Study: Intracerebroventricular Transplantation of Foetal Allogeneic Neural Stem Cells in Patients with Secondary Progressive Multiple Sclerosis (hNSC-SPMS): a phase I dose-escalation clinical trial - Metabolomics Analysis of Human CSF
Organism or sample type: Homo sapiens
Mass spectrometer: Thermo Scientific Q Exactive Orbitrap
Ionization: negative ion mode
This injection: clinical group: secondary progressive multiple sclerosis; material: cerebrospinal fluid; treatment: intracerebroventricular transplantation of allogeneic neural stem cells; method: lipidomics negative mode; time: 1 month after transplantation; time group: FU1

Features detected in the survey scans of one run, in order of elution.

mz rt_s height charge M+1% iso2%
476.9851 283 1.5e4 - - -
351.0166 283 1.3e4 - - -
240.9688 283 1.3e4 - - -
458.9916 283 1.2e4 - - -
211.9189 283 1.1e4 - - -
362.9724 283 8.9e3 - - -
365.0322 284 6.6e4 - - -
381.0105 284 5.2e4 - - -
316.9791 284 4.7e4 - - -
400.9991 284 4.1e4 - - -
238.9690 284 3.8e4 - - -
238.8919 284 3.7e4 - - -
325.0170 284 3.6e4 - - -
178.9500 284 3.4e4 - - -
318.9940 284 2.9e4 - - -
260.9540 284 2.8e4 - - -
447.0353 284 2.6e4 - - -
271.9410 284 2.6e4 - - -
317.9767 284 2.5e4 - - -
174.9540 284 2.4e4 - - -
161.0097 284 2.4e4 - - -
407.0205 284 2.3e4 - - -
463.0128 284 2.3e4 - - -
172.9572 284 2.2e4 - - -
318.9745 284 2.0e4 - - -
260.8739 284 1.8e4 - - -
243.9532 284 1.8e4 - - -
243.0139 284 1.7e4 - - -
229.9296 284 1.6e4 - - -
434.2185 284 1.4e4 - - -
215.0047 284 1.4e4 - - -
196.9940 284 1.3e4 - - -
220.9604 284 1.2e4 - - -
154.9464 284 1.2e4 - - -
366.9945 284 1.2e4 - - -
168.0019 284 1.0e4 - - -
141.0523 284 5.0e4 - - -
200.9447 284 4.5e4 - - -
398.9825 284 3.2e4 - - -
142.0193 284 2.4e4 - - -
480.9858 284 1.3e4 - - -
223.1198 284 1.2e4 - - -
263.0128 284 1.2e4 - - -
159.9747 285 3.7e4 - - -
286.1665 285 3.0e4 - - -
327.1930 285 9.0e3 - - -
173.0813 285 8.9e3 - - -
208.0975 285 8.9e3 - - -
156.9801 285 2.0e4 - - -
286.2029 285 1.2e4 - - -
272.1508 285 9.9e3 - - -
160.0970 285 9.1e3 - - -
279.1356 285 9.1e3 - - -
191.1184 285 8.5e3 - - -
204.1237 285 8.2e3 - - -
184.1337 285 7.8e3 - - -
139.0754 285 7.3e3 - - -
302.1976 285 7.2e3 - - -
254.1512 285 6.8e3 - - -
295.1667 285 6.5e3 - - -
300.1822 285 5.7e3 - - -
284.1702 286 1.9e4 - - -
238.1449 286 1.1e4 - - -
313.1775 286 8.5e3 - - -
597.0999 286 9.7e3 - - -
364.9515 286 6.6e3 - - -
231.1431 287 1.3e4 - - -
411.0242 287 1.1e4 - - -
264.1819 287 9.0e3 - - -
252.1607 287 7.3e3 - - -
282.9953 287 6.4e3 - - -
202.0291 287 1.1e4 - - -
274.1568 287 6.1e3 - - -
171.1212 287 5.8e3 - - -
247.0178 288 1.8e4 - - -
357.0143 288 1.3e4 - - -
206.1182 288 8.3e3 - - -
427.0190 288 7.6e3 - - -
207.0877 288 7.5e3 - - -
275.1516 288 7.3e3 - - -
179.0932 288 7.2e3 - - -
328.9847 288 2.8e4 - - -
672.1007 288 2.7e4 - - -
582.1048 288 1.2e4 - - -
270.1546 288 8.5e3 - - -
179.0558 288 7.8e3 - - -
211.1701 288 7.1e3 - - -
187.1082 288 6.4e3 - - -
389.2914 288 3.3e4 - - -
673.0988 288 2.1e4 - - -
595.1007 288 2.1e4 - - -
611.1333 288 1.2e4 1 58 -
491.0904 288 9.8e3 - - -
270.2523 288 7.7e3 - - -
596.1220 288 7.5e3 - - -
268.1670 288 6.5e3 - - -
210.0663 288 5.7e3 - - -
135.0472 289 1.6e4 - - -
201.1128 289 8.5e3 - - -
438.8241 289 8.2e3 - - -
317.0725 289 7.4e3 - - -
505.0518 289 7.2e3 - - -
361.2602 289 6.9e3 - - -
167.0440 289 6.3e3 - - -
671.0999 289 4.1e4 - - -
581.1045 289 2.8e4 - - -
449.0437 289 2.2e4 1 35 -
433.1210 289 1.1e4 - - -
449.0619 289 9.9e3 - - -
543.1197 289 9.5e3 - - -
377.0040 289 8.4e3 - - -
222.9365 289 7.9e3 - - -
299.2594 289 7.3e3 - - -
247.0541 290 9.7e3 - - -
674.0982 290 9.5e3 - - -
150.9878 290 8.8e3 - - -
431.0331 290 8.6e3 - - -
227.0289 290 8.3e3 - - -
134.0461 290 7.1e3 - - -
158.1258 290 6.8e3 - - -
222.1135 290 6.7e3 - - -
277.1561 290 6.0e3 - - -
145.0859 290 6.0e3 - - -
285.1824 290 5.9e3 - - -
222.6789 290 1.9e4 - - -
596.1012 290 1.1e4 - - -
196.9015 290 1.0e4 - - -
130.0862 290 8.4e3 - - -
376.9069 290 7.6e3 - - -
173.0814 290 6.0e3 - - -
390.2947 290 8.9e3 - - -
525.1338 290 7.6e3 - - -
583.1025 290 7.6e3 - - -
316.0580 290 7.2e3 - - -
223.3755 291 2.7e4 - - -
239.4459 291 9.2e3 - - -
243.0534 291 8.6e3 - - -
434.9488 291 8.0e3 - - -
204.1600 291 5.9e3 - - -
222.6838 291 1.7e4 - - -
460.0931 291 7.6e3 - - -
270.9791 291 7.3e3 - - -
201.8585 291 6.8e3 - - -
174.9333 291 6.7e3 - - -
352.9822 292 8.5e3 - - -
200.9396 292 7.9e3 - - -
283.1919 292 7.5e3 - - -
596.1223 292 6.8e3 - - -
191.1283 292 6.3e3 - - -
310.9354 293 9.1e3 - - -
655.1595 293 6.8e3 - - -
156.9899 293 5.7e3 - - -
227.1287 293 5.7e3 - - -
181.0087 293 5.4e3 - - -
257.1759 293 8.1e3 - - -
243.1603 293 7.7e3 - - -
302.9170 293 7.3e3 - - -
368.9769 293 7.1e3 - - -
197.1178 294 1.0e4 - - -
202.0291 294 9.1e3 - - -
269.8614 294 7.1e3 - - -
426.0226 294 6.4e3 - - -
240.1240 294 6.3e3 - - -
135.8937 294 5.8e3 - - -
282.1464 294 5.3e3 - - -
247.1452 294 6.7e3 - - -
170.0927 294 5.3e3 - - -
161.9127 294 7.4e3 - - -
211.1701 294 6.0e3 - - -
507.0854 295 9.4e3 - - -
192.9108 296 9.8e3 - - -
221.0246 296 8.4e3 - - -
250.1450 296 5.6e3 - - -
243.1602 297 5.2e3 - - -
317.9771 297 6.5e3 - - -
